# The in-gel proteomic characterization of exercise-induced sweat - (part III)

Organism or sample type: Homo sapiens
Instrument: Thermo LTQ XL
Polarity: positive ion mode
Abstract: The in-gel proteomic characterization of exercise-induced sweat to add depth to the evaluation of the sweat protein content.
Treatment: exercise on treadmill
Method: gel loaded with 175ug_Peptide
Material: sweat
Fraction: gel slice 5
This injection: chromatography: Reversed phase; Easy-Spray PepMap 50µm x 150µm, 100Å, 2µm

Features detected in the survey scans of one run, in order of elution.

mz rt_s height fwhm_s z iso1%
1156.715 749 9.4e3 108 - -
859.805 749 7.4e3 29 - -
816.846 749 6.7e3 77 - -
793.817 749 6.0e3 37 - -
582.859 749 5.7e3 60 - -
856.786 749 5.3e3 25 - -
1057.715 749 5.0e3 24 - -
408.919 749 4.9e3 65 - -
986.812 749 4.4e3 38 - -
571.881 749 4.2e3 65 - -
866.786 749 4.1e3 54 - -
972.738 749 3.7e3 24 - -
680.860 749 3.5e3 56 - -
639.832 753 1.2e4 108 - -
734.844 753 1.2e4 97 - -
860.788 753 1.0e4 118 - -
713.874 753 1.0e4 52 - -
706.842 753 8.9e3 121 - -
586.876 753 8.4e3 86 - -
724.813 753 7.6e3 207 - -
966.758 753 6.5e3 29 - -
578.883 753 6.4e3 61 - -
575.847 753 6.1e3 97 - -
1063.734 753 5.9e3 36 - -
959.740 753 5.4e3 61 - -
768.775 753 4.3e3 38 - -
766.761 753 3.4e3 38 - -
678.843 753 3.3e3 43 - -
524.901 761 1.1e4 52 - -
577.899 761 1.1e4 136 - -
828.838 761 7.8e3 85 - -
833.767 761 7.8e3 83 - -
974.814 761 7.5e3 76 - -
902.736 761 6.8e3 64 - -
846.793 761 6.7e3 69 - -
421.004 761 5.9e3 29 - -
854.810 761 5.2e3 52 - -
896.760 761 5.0e3 22 - -
716.794 761 4.7e3 45 - -
797.798 761 4.7e3 69 - -
474.884 761 4.1e3 61 - -
392.909 766 1.2e4 81 - -
890.781 766 1.0e4 55 - -
620.827 766 9.7e3 58 - -
1047.759 766 9.1e3 94 - -
985.825 766 7.8e3 61 - -
552.937 766 7.4e3 115 - -
410.913 766 7.0e3 56 - -
868.781 766 5.7e3 93 - -
800.828 766 5.7e3 65 - -
906.752 766 5.7e3 61 - -
470.886 766 5.5e3 70 - -
1235.735 766 5.4e3 33 - -
580.864 766 4.7e3 46 - -
1105.715 766 4.6e3 30 - -
668.830 766 4.4e3 29 - -
990.746 766 3.8e3 29 - -
840.779 766 3.5e3 27 - -
986.756 766 3.0e3 79 - -
726.852 767 7.5e3 55 - -
1099.759 767 7.4e3 55 - -
661.823 767 7.2e3 96 - -
1286.671 767 6.6e3 81 - -
1053.775 767 6.2e3 76 - -
1232.735 767 5.7e3 41 - -
810.826 767 5.4e3 52 - -
651.867 767 5.3e3 65 - -
828.786 767 5.2e3 52 - -
600.864 767 5.1e3 65 - -
556.888 767 4.4e3 10 - -
1122.704 767 3.4e3 25 - -
844.816 769 1.0e4 79 - -
698.829 769 8.8e3 93 - -
838.839 769 8.4e3 117 - -
946.802 769 8.3e3 122 - -
1240.749 769 8.3e3 94 - -
836.799 769 8.1e3 128 - -
674.853 769 8.0e3 139 - -
1148.704 769 5.3e3 58 - -
506.896 769 5.2e3 108 - -
536.832 769 5.1e3 40 - -
1037.690 769 4.2e3 35 - -
1014.722 774 8.5e3 38 - -
1036.711 774 8.3e3 79 - -
857.741 774 6.8e3 70 - -
1183.734 774 6.4e3 87 - -
494.870 774 6.3e3 59 - -
540.815 774 4.6e3 33 - -
1120.746 775 9.4e3 58 - -
700.825 775 7.8e3 132 - -
1004.755 775 6.2e3 16 - -
1153.713 775 6.1e3 25 - -
852.771 775 5.6e3 78 - -
841.780 775 5.2e3 30 - -
525.848 775 4.5e3 38 - -
984.770 779 9.1e3 78 - -
1150.698 779 9.0e3 106 - -
830.782 779 7.2e3 61 - -
703.808 779 7.1e3 105 - -
1099.695 779 6.7e3 48 - -
592.819 779 5.8e3 79 - -
787.749 779 4.8e3 34 - -
1140.735 779 4.3e3 32 - -
662.813 782 8.7e3 43 - -
1250.703 782 7.5e3 123 - -
881.762 782 6.5e3 137 - -
845.790 782 6.1e3 85 - -
354.895 782 5.3e3 76 - -
655.804 782 5.2e3 57 - -
900.737 784 1.0e4 104 - -
484.853 784 7.9e3 67 - -
833.826 784 6.7e3 93 - -
1063.730 784 5.7e3 27 - -
849.850 784 5.0e3 24 - -
917.800 788 9.3e3 27 - -
634.804 788 8.9e3 102 - -
959.740 788 7.7e3 102 - -
567.833 788 7.3e3 115 - -
927.755 788 5.8e3 67 - -
594.925 788 5.7e3 88 - -
408.920 788 3.9e3 21 - -
1026.756 790 1.0e4 69 - -
515.891 790 9.6e3 85 - -
770.778 790 9.0e3 46 - -
886.761 790 8.6e3 103 - -
1164.670 790 7.2e3 33 - -
1177.716 790 7.1e3 55 - -
764.762 790 7.0e3 87 - -
1134.714 790 6.2e3 58 - -
846.756 790 6.2e3 34 - -
572.848 790 4.9e3 25 - -
568.871 790 4.8e3 21 - -
466.872 790 4.7e3 91 - -
1108.711 796 1.1e4 110 - -
763.798 796 8.5e3 72 - -
720.811 796 6.8e3 106 - -
494.849 796 6.0e3 29 - -
1162.732 796 5.7e3 27 - -
980.793 796 5.1e3 44 - -
1038.711 796 5.1e3 31 - -
374.904 796 4.0e3 96 - -
875.745 799 9.2e3 34 - -
1082.777 799 6.4e3 88 - -
859.780 799 6.1e3 12 - -
1107.709 799 6.1e3 27 - -
421.004 799 6.0e3 16 - -
810.828 799 5.8e3 27 - -
972.774 799 4.3e3 25 - -
602.846 801 9.5e3 24 - -
827.808 801 7.8e3 105 - -
850.833 801 6.4e3 68 - -
1172.688 806 9.3e3 83 - -
614.810 806 7.7e3 104 - -
678.785 806 4.9e3 24 - -
619.806 807 8.9e3 103 - -
588.838 809 6.5e3 5 - -
1042.728 809 6.0e3 12 - -
410.914 809 5.2e3 20 - -
360.029 809 4.6e3 7 - -
1147.695 810 7.5e3 75 - -
702.804 810 6.4e3 45 - -
770.781 810 5.4e3 7 - -
1017.738 810 5.3e3 7 - -
682.872 810 5.1e3 37 - -
592.818 810 4.5e3 17 - -
1244.687 811 8.6e3 115 - -
942.722 811 6.9e3 36 - -
1014.722 811 6.2e3 29 - -
515.891 811 5.9e3 19 - -
525.847 811 5.2e3 23 - -
598.869 813 7.0e3 15 - -
985.825 813 6.3e3 60 - -
745.748 813 6.1e3 16 - -
1011.719 813 5.8e3 21 - -
709.815 813 5.0e3 6 - -
745.786 813 4.9e3 44 - -
578.883 814 8.8e3 17 - -
415.037 814 7.1e3 40 - -
846.752 814 5.9e3 22 - -
676.790 814 5.4e3 38 - -
897.734 816 9.3e3 34 - -
963.784 816 5.3e3 19 - -
850.736 816 4.0e3 20 - -
984.770 817 1.1e4 37 - -
624.847 817 6.0e3 19 - -
1085.652 817 5.4e3 17 - -
800.827 817 4.2e3 9 - -
835.761 817 3.9e3 14 - -
1521.968 819 7.8e3 12 - -
470.886 819 6.5e3 27 - -
833.826 819 6.0e3 11 - -
1095.717 819 5.8e3 14 - -
1053.775 819 4.7e3 26 - -
484.853 822 6.5e3 24 - -
442.846 822 3.4e3 10 - -
1163.668 824 8.9e3 68 - -
660.876 824 7.8e3 52 - -
1166.671 824 7.6e3 87 - -
403.852 824 6.9e3 76 - -
749.765 826 6.2e3 26 - -
